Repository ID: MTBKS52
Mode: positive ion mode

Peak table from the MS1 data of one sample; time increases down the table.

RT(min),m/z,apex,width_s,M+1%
10.96,113.018,1.3e1,10,-
10.96,139.027,9.4e0,3,-
10.97,186.960,3.6e1,4,-
10.99,113.966,5.0e1,60,-
11.01,101.071,1.1e1,5,-
11.01,159.972,1.0e1,4,-
11.02,487.256,3.7e1,3,-
11.03,505.261,4.1e1,5,-
11.03,487.247,3.8e1,6,-
11.03,527.233,2.5e1,5,-
11.04,143.964,2.6e1,10,-
11.04,527.241,1.9e1,9,-
11.04,558.172,1.7e1,3,-
11.08,141.962,3.3e1,5,-
11.08,111.984,1.6e1,6,-
11.09,241.887,1.5e1,5,-
11.09,469.247,1.3e1,3,-
11.09,334.252,3.7e1,9,-
11.09,115.967,2.6e1,16,-
11.09,100.013,1.2e1,5,-
11.10,186.964,3.3e1,5,-
11.11,139.990,3.8e1,12,-
11.11,558.161,1.6e1,3,-
11.12,479.295,5.2e1,7,-
11.12,128.954,3.3e1,9,-
11.12,506.255,1.4e1,5,-
11.13,112.976,9.3e0,6,-
11.15,412.214,1.9e1,3,-
11.15,182.975,1.8e1,7,-
11.15,117.962,1.5e1,4,-
11.15,169.982,1.4e1,8,-
11.15,522.344,3.3e1,6,-
11.16,334.246,4.3e1,7,21
11.16,487.246,3.0e1,5,-
11.16,130.971,2.6e1,9,-
11.16,1015.307,1.3e1,4,-
11.16,1358.413,1.0e1,3,-
11.17,184.991,2.6e1,12,-
11.17,637.206,1.2e1,7,-
11.18,633.216,2.0e1,8,-
11.18,1019.289,1.1e1,5,-
11.18,101.071,1.0e1,7,-
11.18,1358.756,1.0e1,5,-
11.19,1353.072,1.7e1,11,-
11.19,1018.563,1.2e1,4,-
11.20,1019.043,1.3e1,4,-
11.20,632.202,1.3e1,3,-
11.20,184.993,2.5e1,6,-
11.20,143.959,1.8e1,3,-
11.21,527.259,2.3e1,5,-
11.21,469.244,1.9e1,6,-
11.22,1014.798,1.9e1,9,-
11.22,1018.802,1.6e1,7,-
11.22,1358.076,1.0e1,6,-
11.23,184.986,2.8e1,5,-
11.23,558.168,1.9e1,4,-
11.23,1352.091,1.0e1,5,-
11.24,537.307,3.8e1,4,-
11.25,532.350,2.7e1,8,-
11.25,111.987,1.5e1,4,-
11.25,263.241,9.1e0,6,-
11.26,505.263,4.7e1,18,-
11.27,1018.548,1.3e1,9,-
11.27,596.313,1.2e1,6,-
11.28,560.394,1.0e1,4,-
11.29,1014.552,1.5e1,2,-
11.29,130.010,1.4e1,11,-
11.30,117.963,9.2e0,4,-
11.31,186.965,3.1e1,6,-
11.31,1018.805,1.8e1,8,-
11.31,159.975,1.2e1,2,-
11.32,184.985,2.4e1,6,-
11.32,111.983,1.4e1,5,-
11.32,101.073,1.3e1,5,-
11.32,1358.419,1.2e1,5,-
11.33,128.952,2.6e1,11,-
11.34,139.992,3.3e1,17,-
11.34,143.963,2.3e1,4,-
11.35,337.278,3.0e1,3,-
11.35,158.003,1.9e1,6,-
11.36,154.999,1.9e1,4,-
11.36,469.240,1.9e1,6,-
11.36,141.002,1.3e1,6,-
11.37,497.314,3.4e1,6,-
11.37,141.961,3.1e1,10,-
11.37,169.982,1.4e1,7,-
11.38,333.248,3.4e1,7,-
11.38,115.966,2.0e1,4,-
11.39,489.261,1.2e1,5,-
11.40,452.246,2.9e1,5,-
11.40,507.275,2.1e1,11,-
11.40,111.986,1.1e1,5,-
11.41,633.212,2.7e1,4,-
11.41,128.956,2.0e1,6,-
11.41,619.251,1.5e1,5,-
11.42,452.239,3.0e1,6,-
11.42,287.627,1.6e1,5,-
11.42,601.261,9.1e0,3,-
11.42,632.201,1.3e1,5,-
11.44,581.286,1.4e1,5,-
11.44,101.071,1.3e1,6,-
11.45,635.205,3.1e1,5,-
11.46,523.282,2.2e1,5,-
11.46,158.006,2.1e1,9,-
11.46,471.237,1.1e1,6,-
11.47,568.237,2.2e1,6,-
11.47,336.271,2.2e1,6,-
11.48,243.215,1.4e1,4,-
11.48,184.988,2.0e1,6,-
11.48,406.187,1.0e1,3,-
11.49,497.317,4.9e1,5,41
11.49,533.357,2.3e1,7,-
11.49,569.232,1.9e1,5,-
11.49,241.890,1.9e1,8,-
11.49,515.317,1.6e1,4,-
11.49,480.290,1.1e1,4,-
11.50,143.963,2.2e1,6,-
11.50,113.017,2.0e1,3,-
11.51,487.243,4.7e1,8,35
11.51,546.374,1.5e1,4,-
11.52,489.260,1.6e1,7,-
11.52,165.987,1.1e1,3,-
11.53,186.961,2.8e1,6,-
11.54,139.992,3.8e1,16,-
11.56,182.977,1.9e1,6,-
11.58,333.250,2.7e1,9,-
11.59,597.307,3.0e1,5,-
11.59,169.986,1.1e1,3,-
11.59,469.236,2.7e1,7,-
11.59,115.967,2.3e1,11,-
11.60,111.984,1.3e1,6,-
11.61,487.250,5.4e1,20,-
11.61,579.279,3.4e1,5,-
11.61,505.260,1.3e1,6,-
11.62,141.967,3.4e1,4,-
11.62,158.003,1.6e1,6,-
11.64,338.287,1.8e1,8,-
11.64,571.248,1.6e1,3,-
11.64,100.012,1.4e1,13,-
11.64,286.129,1.1e1,4,-
11.64,560.382,1.1e1,2,-
11.64,159.967,1.1e1,7,-
11.65,507.275,2.5e1,6,-
11.65,158.007,1.7e1,14,-
11.67,128.955,3.0e1,19,-
11.67,184.993,2.8e1,4,-
11.68,279.235,4.9e1,10,25
11.68,354.270,2.8e1,6,-
11.69,223.997,1.2e1,4,-
11.70,145.958,1.5e1,3,-
11.71,111.521,3.8e1,29,-
11.71,354.276,3.0e1,5,-
11.72,579.290,3.3e1,9,-
11.72,569.239,2.1e1,2,-
11.72,583.411,1.8e1,5,-
11.72,1103.806,1.3e1,5,74
11.72,497.321,1.3e1,7,-
11.72,454.297,1.0e1,4,-
11.73,538.306,1.9e1,5,-
11.73,1103.823,1.5e1,5,-
11.73,229.148,1.0e1,2,-
11.75,145.950,1.8e1,7,-
11.75,1104.050,1.6e1,7,-
11.75,1103.071,1.1e1,5,-
11.75,140.999,1.8e1,12,-
11.76,184.988,2.5e1,11,-
11.77,112.519,2.1e1,32,-
11.77,1115.048,1.2e1,5,-
11.78,1102.813,1.9e1,10,-
11.78,165.994,1.4e1,5,-
11.79,130.971,2.0e1,8,-
11.80,111.987,1.0e1,4,-
11.80,101.075,9.1e0,4,-
11.81,130.967,1.8e1,7,-
11.82,338.275,1.3e1,5,-
11.82,125.969,9.1e0,4,-
11.83,241.888,2.2e1,4,-
11.83,597.316,1.9e1,7,-
11.86,1103.563,2.3e1,3,-
11.86,1102.569,1.3e1,5,-
11.86,1104.067,1.2e1,7,-
11.86,113.016,2.0e1,26,-
11.86,336.266,1.1e1,3,-
11.87,572.434,1.3e1,5,-
11.88,139.991,4.8e1,28,-
11.88,279.236,3.9e1,6,-
11.88,1103.816,1.6e1,6,-
11.90,165.991,1.1e1,8,-
11.90,100.012,1.1e1,4,-
11.91,112.964,1.3e1,3,-
11.92,496.338,1.8e1,4,-
11.92,433.232,1.6e1,6,-
11.92,243.888,1.3e1,5,-
11.92,322.297,1.2e1,3,-
11.93,128.956,2.3e1,5,-
11.93,101.506,9.1e0,10,-
11.94,145.954,1.7e1,7,-
11.94,137.967,9.9e0,5,-
11.95,445.315,2.3e1,4,39
11.95,433.242,2.1e1,4,-
